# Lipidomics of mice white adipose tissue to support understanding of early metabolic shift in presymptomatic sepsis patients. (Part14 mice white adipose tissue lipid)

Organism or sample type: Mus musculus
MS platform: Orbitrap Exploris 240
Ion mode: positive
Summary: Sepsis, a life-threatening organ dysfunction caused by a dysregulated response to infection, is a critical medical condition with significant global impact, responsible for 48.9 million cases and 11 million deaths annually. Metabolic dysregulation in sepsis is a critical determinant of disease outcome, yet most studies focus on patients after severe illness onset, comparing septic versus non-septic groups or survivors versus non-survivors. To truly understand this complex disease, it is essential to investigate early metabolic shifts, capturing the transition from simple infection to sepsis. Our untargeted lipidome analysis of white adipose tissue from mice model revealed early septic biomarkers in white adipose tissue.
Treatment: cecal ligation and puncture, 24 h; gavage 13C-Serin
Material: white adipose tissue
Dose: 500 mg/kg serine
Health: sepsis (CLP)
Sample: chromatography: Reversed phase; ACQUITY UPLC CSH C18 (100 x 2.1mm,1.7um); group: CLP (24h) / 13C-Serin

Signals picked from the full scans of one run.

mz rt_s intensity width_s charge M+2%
736.526 400 1.0e6 10 1 -
702.543 400 8.4e5 13 - -
437.399 401 2.2e6 8 1 -
678.541 401 1.3e6 10 1 -
769.589 401 9.5e5 10 - -
1478.059 401 8.6e5 4 1 -
419.388 401 8.0e5 12 - -
904.591 402 2.8e6 7 1 20
1391.986 402 2.4e6 5 1 50
718.479 402 2.3e6 7 1 -
1399.066 402 2.3e6 6 1 43
454.425 402 2.0e6 7 1 -
584.492 402 1.9e6 7 1 -
203.086 402 1.5e6 18 - -
659.491 402 1.4e6 5 2 -
468.441 402 9.4e5 7 - -
463.415 402 9.1e5 11 1 -
887.564 402 7.6e5 5 1 -
524.504 402 7.6e5 6 - -
433.404 402 3.1e6 5 1 -
499.412 402 1.6e6 6 1 -
1406.144 402 1.2e6 4 1 44
641.553 402 8.4e5 6 - -
482.457 402 7.3e5 4 - -
714.508 403 1.9e6 12 1 -
239.237 403 1.8e6 7 1 -
618.472 403 1.4e6 7 1 -
520.472 403 9.4e5 4 - -
878.576 404 2.2e6 7 1 13
912.197 404 1.0e6 16 1 74
370.355 404 9.8e5 5 - -
911.564 404 1.4e6 7 1 -
651.538 405 2.1e6 12 - -
582.509 405 1.4e6 7 1 -
339.289 405 9.7e5 7 1 -
682.526 405 7.2e5 14 - -
836.199 406 1.1e6 5 1 40
632.525 406 9.1e5 7 1 -
676.527 407 2.1e6 7 1 -
698.536 407 2.1e6 7 1 -
652.550 407 1.8e6 9 1 -
721.585 407 1.7e6 8 1 -
694.598 408 3.5e6 7 1 14
792.590 408 3.3e6 27 - -
622.504 408 2.6e6 8 1 -
740.522 408 1.8e6 8 1 -
666.567 408 1.8e6 6 1 -
844.525 408 3.1e6 6 1 22
615.402 408 2.2e6 8 1 15
752.562 408 1.9e6 15 1 -
684.522 408 1.4e6 7 1 -
680.582 408 9.8e5 6 1 -
422.762 408 8.2e5 6 2 -
770.569 409 3.2e6 10 1 13
599.428 409 3.2e6 8 1 13
890.523 409 1.0e6 7 1 -
820.585 409 7.1e5 9 1 -
793.594 409 1.7e6 26 - -
728.521 410 1.6e6 8 1 -
744.494 410 7.2e5 8 1 -
650.536 411 3.6e6 11 - -
610.505 411 2.4e6 13 1 -
772.528 411 2.0e6 7 1 14
734.512 411 1.9e6 11 - -
749.531 411 1.6e6 9 1 -
678.570 411 1.0e6 7 - -
664.552 412 1.4e6 9 1 -
510.488 412 8.6e5 9 1 -
454.426 413 1.5e6 7 - -
724.624 413 1.2e6 7 1 -
692.583 413 3.3e6 7 1 -
735.515 413 8.8e5 9 - -
657.449 413 8.2e5 7 1 -
700.552 413 8.0e5 11 1 -
459.420 414 4.9e6 9 1 6
550.519 414 3.1e6 9 1 11
641.475 414 2.0e6 6 1 -
499.412 414 1.4e6 9 1 -
587.429 415 1.9e6 8 1 11
854.568 415 1.7e6 17 1 -
523.492 415 1.1e6 10 1 -
536.504 415 1.6e6 10 1 10
778.576 415 1.6e6 11 1 -
603.402 415 1.4e6 8 1 14
480.441 415 8.6e5 13 - -
835.594 416 1.9e6 15 - -
624.520 416 9.8e5 11 - -
522.488 417 3.4e6 9 - -
584.525 417 1.9e6 6 1 -
586.541 417 1.3e6 5 1 -
612.557 417 1.2e6 7 - -
569.418 417 7.3e5 7 1 -
564.464 417 2.8e6 7 1 9
776.581 417 2.2e6 14 1 -
680.481 417 8.8e5 7 1 13
577.423 417 8.2e5 7 1 -
313.274 418 3.6e6 7 1 -
561.449 418 2.9e6 7 1 -
563.465 418 2.4e6 7 - -
666.567 419 1.7e6 9 - -
556.494 419 1.5e6 7 1 -
694.598 419 2.9e6 8 1 13
643.491 419 2.1e6 7 1 16
539.467 419 9.3e5 7 1 -
659.464 420 8.4e5 6 1 -
592.494 421 4.0e6 7 1 8
702.542 421 3.4e6 10 1 -
421.404 421 1.2e6 9 1 -
425.399 421 9.8e5 8 1 -
239.237 421 8.8e5 7 1 -
698.508 421 7.3e5 5 1 -
648.520 421 5.3e6 7 - -
641.418 421 4.7e6 7 1 12
662.537 421 2.6e6 7 1 -
597.449 421 1.5e6 7 1 11
613.423 421 8.5e5 7 1 -
456.441 421 8.3e5 9 - -
625.444 422 5.9e6 7 1 12
676.552 422 5.3e6 7 1 -
649.524 423 2.3e6 7 - -
678.541 424 2.8e6 10 1 -
714.507 424 2.8e6 7 1 -
729.591 424 2.0e6 9 1 -
858.600 425 3.2e6 8 1 18
660.520 425 1.7e6 16 1 -
703.492 425 9.5e5 6 1 -
654.566 425 2.4e6 7 1 14
618.509 425 1.5e6 6 1 -
623.464 425 8.2e5 5 1 -
675.541 425 7.7e5 8 - -
698.536 426 3.9e6 6 1 -
372.311 426 8.3e5 7 1 -
726.568 426 7.4e5 7 1 -
766.574 427 3.7e6 13 1 -
673.501 427 2.8e6 10 - -
646.479 427 2.7e6 7 1 12
742.574 427 3.0e6 30 - -
534.489 427 1.5e6 8 1 -
674.536 427 1.5e6 7 - -
1464.100 428 4.8e6 6 1 50
770.510 428 4.7e6 7 1 22
529.502 428 2.3e6 8 1 -
733.471 428 1.9e6 9 - -
816.505 428 1.4e6 7 1 -
891.530 428 8.8e5 5 1 -
550.482 429 1.3e6 8 1 -
552.500 429 1.2e6 6 1 -
743.539 429 7.8e5 6 2 -
751.530 429 1.0e6 6 2 -
755.035 429 8.4e5 5 - -
385.754 429 8.1e5 7 2 -
611.507 429 8.1e5 9 - -
528.499 430 6.2e6 8 - -
732.467 430 3.2e6 10 - -
772.291 430 1.2e6 7 1 62
587.430 430 1.7e6 7 1 -
657.507 430 1.1e6 5 - -
624.521 430 1.1e6 8 1 -
427.252 430 8.6e5 10 1 -
610.505 432 1.8e6 10 - -
492.478 432 1.3e6 5 1 -
603.401 432 1.2e6 7 1 -
680.584 432 1.2e6 5 1 -
610.541 432 8.9e5 7 - -
638.571 432 7.5e5 8 1 -
652.552 432 2.7e6 6 1 -
582.509 432 2.6e6 7 1 12
339.289 432 2.1e6 7 1 -
587.465 432 1.5e6 6 1 -
510.488 432 1.5e6 7 1 -
564.535 432 1.0e6 9 - -
708.612 432 7.6e5 7 1 -
513.428 432 7.1e5 7 - -
508.472 433 4.1e6 7 1 -
456.441 433 9.9e5 11 - -
491.447 433 9.8e5 9 - -
565.484 433 7.4e5 7 - -
421.404 434 1.4e6 7 1 -
925.514 434 1.1e6 7 1 -
447.420 434 8.8e5 9 - -
627.536 434 6.4e6 8 1 -
550.518 434 8.0e5 7 - -
740.522 435 2.9e6 9 1 -
909.545 435 2.0e6 7 1 -
743.579 435 1.7e6 22 - -
536.504 435 1.1e6 10 - -
880.591 435 8.8e5 5 - -
846.603 436 1.6e6 7 1 -
477.430 436 1.3e6 7 - -
826.595 436 7.5e5 9 - -
780.591 436 3.7e6 8 1 -
203.086 436 2.2e6 12 - -
554.513 436 1.1e6 8 1 -
858.599 437 3.1e6 8 1 -
801.545 437 1.4e6 5 1 -
410.762 437 1.2e6 6 2 -
439.415 438 1.7e6 14 - -
794.059 438 1.3e6 4 - -
839.555 438 7.9e5 7 - -
842.626 438 7.8e5 9 - -
